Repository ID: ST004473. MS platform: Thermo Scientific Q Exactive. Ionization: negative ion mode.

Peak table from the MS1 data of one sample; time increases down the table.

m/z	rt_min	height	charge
247.843	12.76	4.2e5	-
245.845	12.76	3.6e5	-
106.041	12.76	3.5e5	-
231.024	12.76	4.3e5	-
164.039	12.78	8.4e5	-
250.031	12.78	3.3e5	-
175.036	12.78	2.3e5	-
209.042	12.79	2.2e5	-
168.028	12.79	1.2e6	-
315.081	12.79	3.9e5	1
337.063	12.79	1.7e5	-
228.049	12.80	6.0e5	1
165.019	12.80	2.7e5	-
808.119	12.80	2.4e5	1
88.040	12.80	3.0e5	-
305.902	12.81	1.9e5	-
403.556	12.81	1.5e6	2
261.987	12.81	1.8e5	-
164.039	12.82	1.1e6	-
147.043	12.82	1.8e5	-
289.124	12.83	2.8e5	-
164.039	12.83	1.2e6	-
361.997	12.84	1.7e5	-
328.059	12.84	1.2e6	1
145.989	12.84	5.0e5	-
245.971	12.84	2.0e5	-
173.057	12.85	3.9e5	-
164.039	12.86	1.2e6	-
179.038	12.86	9.6e5	-
306.252	12.88	1.9e5	-
219.563	12.89	1.3e6	-
440.133	12.89	7.7e5	-
328.080	12.89	2.0e5	-
220.065	12.90	2.5e5	-
406.002	12.92	1.9e5	1
382.551	12.93	6.5e5	1
370.127	12.93	4.0e5	1
126.905	12.93	2.9e5	-
115.004	12.94	9.6e5	1
304.061	12.94	9.4e5	1
217.072	12.94	4.1e5	-
245.067	12.94	2.6e5	-
118.093	12.94	1.7e5	-
563.124	12.94	5.0e5	1
203.056	12.95	9.1e5	1
74.025	12.95	4.4e5	-
148.033	12.95	3.9e5	-
367.057	12.95	3.0e5	-
279.035	12.95	1.9e5	-
191.056	12.95	2.1e5	-
344.006	12.95	1.9e5	-
317.099	12.95	1.7e5	-
236.988	12.96	9.0e5	-
219.051	12.96	3.8e5	-
235.992	12.96	2.2e5	-
126.905	12.97	2.9e5	-
337.035	12.97	2.8e5	-
133.064	12.97	2.3e5	-
201.041	12.97	1.7e5	-
404.044	12.97	1.5e6	1
305.045	12.97	5.4e5	-
260.058	12.97	4.0e5	-
118.092	12.97	2.8e5	-
138.971	12.97	1.8e5	-
607.078	12.98	1.1e6	-
225.004	12.98	7.8e5	1
88.988	12.98	7.7e5	-
143.916	12.98	3.5e5	-
415.067	12.98	2.0e5	-
74.025	12.99	4.5e5	-
126.905	12.99	2.8e5	-
628.057	12.99	2.6e5	-
302.534	13.00	1.3e6	2
179.038	13.00	8.5e5	-
178.963	13.00	5.8e5	-
241.994	13.00	4.4e5	-
608.080	13.00	3.1e5	1
118.011	13.00	2.3e5	-
174.937	13.00	9.6e5	-
144.078	13.00	9.5e5	1
216.909	13.00	9.0e5	-
118.942	13.00	7.4e5	-
196.923	13.00	6.9e5	-
196.885	13.00	6.8e5	-
97.959	13.00	6.5e5	-
252.915	13.00	4.9e5	-
293.019	13.00	3.8e5	-
99.926	13.00	3.7e5	-
160.062	13.01	9.7e5	1
238.000	13.01	1.9e5	-
535.037	13.03	3.6e5	-
209.009	13.03	2.0e5	-
194.906	13.07	1.4e6	-
129.019	13.07	1.0e6	-
189.041	13.07	9.1e5	1
87.009	13.07	6.8e5	-
85.029	13.07	3.6e5	-
123.858	13.07	3.2e5	-
390.056	13.07	2.8e5	-
123.947	13.07	2.6e5	-
195.906	13.07	2.4e5	-
294.013	13.07	2.3e5	-
140.963	13.07	2.2e5	-
289.068	13.07	2.0e5	-
200.054	13.09	6.0e5	1
353.078	13.09	4.9e5	-
111.009	13.09	3.0e5	-
72.009	13.09	2.8e5	-
367.057	13.09	2.3e5	-
613.141	13.12	1.2e6	1
157.014	13.12	4.1e5	-
272.089	13.12	3.5e5	-
144.067	13.12	2.5e5	-
163.025	13.12	2.4e5	-
299.025	13.12	2.2e5	-
566.124	13.12	2.2e5	-
125.946	13.12	2.0e5	-
432.559	13.15	5.4e5	2
587.030	13.15	4.5e5	1
115.921	13.15	4.5e5	-
158.939	13.15	4.2e5	-
189.052	13.15	3.5e5	-
145.005	13.15	3.4e5	-
247.094	13.15	2.6e5	-
196.054	13.15	2.6e5	-
145.116	13.15	2.2e5	-
571.068	13.15	2.2e5	-
115.940	13.15	1.8e5	-
127.051	13.17	1.2e6	1
227.065	13.17	7.0e5	-
252.486	13.17	6.6e5	-
505.979	13.17	5.4e5	1
167.044	13.17	2.9e5	-
103.040	13.17	2.5e5	-
447.091	13.17	2.5e5	-
329.031	13.17	2.3e5	-
146.059	13.17	1.9e5	-
354.062	13.20	1.5e6	1
145.118	13.20	3.4e5	-
145.007	13.20	2.9e5	-
123.859	13.20	2.8e5	-
125.856	13.20	2.1e5	-
140.965	13.20	2.1e5	-
261.073	13.20	2.0e5	-
136.892	13.23	1.5e6	-
135.895	13.23	6.0e5	-
236.953	13.23	3.5e5	-
378.098	13.23	2.7e5	-
156.028	13.23	2.4e5	-
98.967	13.23	2.4e5	-
132.900	13.23	2.3e5	-
343.092	13.23	2.3e5	-
248.072	13.23	2.3e5	-
208.058	13.23	2.2e5	-
146.966	13.26	9.1e5	-
235.954	13.26	3.6e5	-
123.946	13.26	3.3e5	-
610.114	13.26	2.5e5	1
141.070	13.26	2.3e5	-
278.001	13.29	2.7e5	-
371.539	13.29	2.6e5	2
338.067	13.31	1.4e6	1
261.062	13.31	2.3e5	-
289.010	13.34	8.9e5	2
171.006	13.34	8.9e5	-
323.029	13.34	6.5e5	1
333.060	13.34	6.1e5	-
296.052	13.34	5.5e5	-
78.959	13.34	3.0e5	-
313.974	13.34	2.6e5	-
186.038	13.34	2.5e5	-
601.009	13.34	2.3e5	-
236.031	13.34	1.7e5	-
535.085	13.37	5.4e5	2
205.035	13.37	5.4e5	-
540.053	13.37	4.8e5	1
110.985	13.37	3.6e5	-
75.009	13.40	8.2e5	-
318.096	13.40	5.7e5	-
149.009	13.40	2.5e5	-
237.084	13.40	2.1e5	-
162.893	13.40	1.8e5	-
131.083	13.43	1.5e6	1
141.071	13.43	1.8e5	-
275.078	13.46	1.8e5	-
273.002	13.48	1.2e6	1
166.015	13.48	9.4e5	-
275.125	13.48	7.7e5	1
122.025	13.48	4.9e5	-
445.053	13.48	4.8e5	-
117.929	13.48	3.3e5	-
287.100	13.48	2.9e5	-
703.041	13.48	2.6e5	-
187.109	13.48	2.2e5	-
742.069	13.51	1.2e6	1
639.105	13.51	1.0e6	2
668.564	13.51	9.5e5	1
335.025	13.51	8.9e5	2
667.566	13.51	8.8e5	-
689.047	13.51	8.1e5	1
158.939	13.51	7.7e5	-
640.104	13.51	7.5e5	2
344.020	13.51	3.8e5	2
633.128	13.51	3.2e5	1
234.976	13.51	3.1e5	-
678.055	13.51	1.9e5	-
174.992	13.54	9.1e5	-
132.030	13.54	8.6e5	-
481.001	13.54	7.2e5	1
425.081	13.54	6.4e5	-
541.022	13.54	4.3e5	1
586.527	13.54	3.9e5	-
587.526	13.54	2.5e5	-
247.971	13.54	2.3e5	-
289.033	13.54	1.8e5	-
259.023	13.57	7.1e5	1
265.043	13.57	5.6e5	-
201.026	13.57	3.6e5	-
132.982	13.57	3.4e5	-
402.995	13.57	2.9e5	-
362.051	13.57	2.7e5	-
293.486	13.57	1.9e5	-
262.033	13.57	1.8e5	-
587.979	13.57	1.7e5	-
111.009	13.60	6.7e5	-
765.042	13.60	5.1e5	1
131.046	13.60	3.5e5	-
252.491	13.60	3.4e5	2
527.971	13.60	2.9e5	-
482.962	13.63	6.7e5	1
96.933	13.66	1.4e6	-
212.835	13.66	1.0e6	-
197.895	13.66	8.7e5	1
194.901	13.66	3.9e5	-
178.884	13.66	3.9e5	-
709.122	13.66	2.3e5	-
523.999	13.66	2.2e5	-
184.986	13.66	1.9e5	-
216.028	13.66	1.8e5	-
198.893	13.66	1.8e5	-
209.030	13.66	1.8e5	-
277.033	13.69	1.0e6	-
603.966	13.69	7.3e5	1
254.959	13.69	5.6e5	-
215.838	13.69	4.7e5	-
78.982	13.69	4.6e5	-
202.012	13.69	2.8e5	-
88.988	13.69	2.5e5	-
194.843	13.69	2.3e5	-
481.978	13.69	2.3e5	-
97.007	13.71	1.5e6	-
214.833	13.71	9.4e5	-
194.859	13.71	7.9e5	-
159.965	13.71	7.4e5	-
78.936	13.71	7.1e5	-
74.025	13.71	7.0e5	-
203.869	13.71	5.0e5	-
205.867	13.71	4.5e5	-
176.860	13.71	3.2e5	-
134.943	13.71	3.1e5	-
330.871	13.71	2.1e5	-
701.943	13.71	1.9e5	-
78.933	13.71	1.7e5	-
158.925	13.74	1.4e6	-
488.878	13.74	1.4e6	-
132.946	13.74	7.6e5	-
198.918	13.74	7.1e5	-
586.855	13.74	6.6e5	-
510.859	13.74	5.5e5	-
414.846	13.74	5.5e5	-
334.880	13.74	5.5e5	-
97.974	13.74	4.9e5	-
126.905	13.74	4.4e5	-
294.872	13.74	2.1e5	-
236.903	13.74	1.7e5	-
684.832	13.74	1.7e5	-
398.886	13.74	1.7e5	-
96.933	13.77	1.3e6	-
195.034	13.77	8.3e5	-
78.981	13.77	6.9e5	-
512.823	13.77	6.7e5	-
278.950	13.77	3.8e5	-
177.010	13.77	3.2e5	-
608.837	13.77	2.5e5	-
404.054	13.77	2.5e5	-
194.840	13.77	2.5e5	-
78.932	13.77	2.3e5	-
392.905	13.77	2.0e5	-
98.956	13.77	1.8e5	-
217.836	13.77	1.8e5	-
195.032	13.80	6.9e5	-
451.126	13.80	6.0e5	-
413.171	13.80	5.2e5	-
216.830	13.80	3.9e5	-
549.103	13.80	2.3e5	-
97.044	13.80	1.8e5	-
198.983	13.83	4.8e5	-
353.149	13.83	4.3e5	-
610.800	13.83	3.3e5	-
96.896	13.83	3.1e5	-
175.947	13.83	2.3e5	-
154.942	13.83	2.2e5	-
128.939	13.83	2.2e5	-
140.977	13.83	2.1e5	-
521.983	13.83	2.0e5	-
432.857	13.83	1.8e5	-
78.937	13.85	5.4e5	-
126.905	13.85	5.3e5	-
194.862	13.85	5.1e5	-
176.863	13.85	2.0e5	-
75.009	13.88	8.7e5	-
97.007	13.88	4.0e5	-
239.017	13.91	5.0e5	-
211.001	13.97	2.3e5	-
423.030	14.00	4.0e5	-
237.989	14.00	2.6e5	-
140.012	14.03	1.1e6	-
96.933	14.03	7.1e5	-
74.025	14.03	6.1e5	-
96.939	14.20	1.4e6	-
136.892	14.20	2.1e5	-
97.006	14.23	4.8e5	-
96.934	14.29	4.1e5	-
378.013	14.37	6.9e5	-
98.974	14.40	6.2e5	-
182.059	14.40	3.6e5	-
475.990	14.40	2.3e5	-
218.035	14.40	2.0e5	-
425.147	14.43	2.4e5	1
324.083	14.43	2.2e5	-
362.039	14.46	2.2e5	-
97.000	14.48	1.0e6	-
96.940	14.48	9.1e5	-
242.202	14.48	2.0e5	-
97.000	14.51	1.0e6	-
244.059	14.51	6.7e5	-
242.199	14.51	2.0e5	-
122.985	14.54	3.2e5	-
97.006	14.54	3.0e5	-
154.942	14.54	1.8e5	-
337.001	14.57	4.1e5	1
73.029	14.60	4.3e5	-
96.939	14.65	8.7e5	-
96.933	14.65	3.2e5	-
241.959	14.65	1.7e5	-
97.001	14.71	7.5e5	-
96.939	14.79	7.9e5	-
96.933	14.82	2.7e5	-
96.999	14.88	5.9e5	-
126.905	14.88	5.3e5	-
96.940	14.96	7.0e5	-
97.001	15.03	3.8e5	-
95.980	15.03	3.7e5	-
122.033	15.04	1.7e5	-
101.024	15.04	3.8e5	1
126.905	15.06	5.7e5	-
96.933	15.06	2.4e5	-
96.939	15.07	6.4e5	-
97.006	15.08	2.3e5	-
126.905	15.11	6.1e5	-
96.939	15.13	6.4e5	-
73.029	15.13	4.4e5	-
97.000	15.14	6.6e5	-
76.970	15.14	3.3e5	-
96.934	15.15	2.1e5	-
97.000	15.18	6.0e5	-
106.041	15.18	2.4e5	-
97.000	15.21	6.1e5	-
97.006	15.21	2.2e5	-
97.000	15.24	6.0e5	-
74.025	15.24	2.6e5	-
96.938	15.25	1.9e5	-
96.939	15.27	5.8e5	-
195.906	15.28	2.3e5	-
74.025	15.30	2.6e5	-
96.933	15.30	2.0e5	-
272.884	15.30	2.0e5	-
194.906	15.32	1.4e6	-
96.961	15.33	8.8e5	-
96.939	15.33	5.9e5	-
96.933	15.33	2.2e5	-
97.000	15.36	5.7e5	-
97.007	15.38	1.9e5	-
74.025	15.40	2.3e5	-
132.868	15.41	3.4e5	-
96.932	15.41	1.8e5	-
96.999	15.41	5.4e5	-
134.865	15.43	1.8e5	-
74.025	15.44	2.3e5	-
96.933	15.45	2.0e5	-
97.007	15.45	1.7e5	-
106.041	15.46	2.1e5	-
96.933	15.46	2.1e5	-
96.939	15.47	5.8e5	-
96.939	15.48	4.4e5	-
97.000	15.48	5.8e5	-
126.905	15.51	5.4e5	-
97.001	15.51	5.1e5	-
140.964	15.53	1.7e5	-
74.025	15.56	2.5e5	-
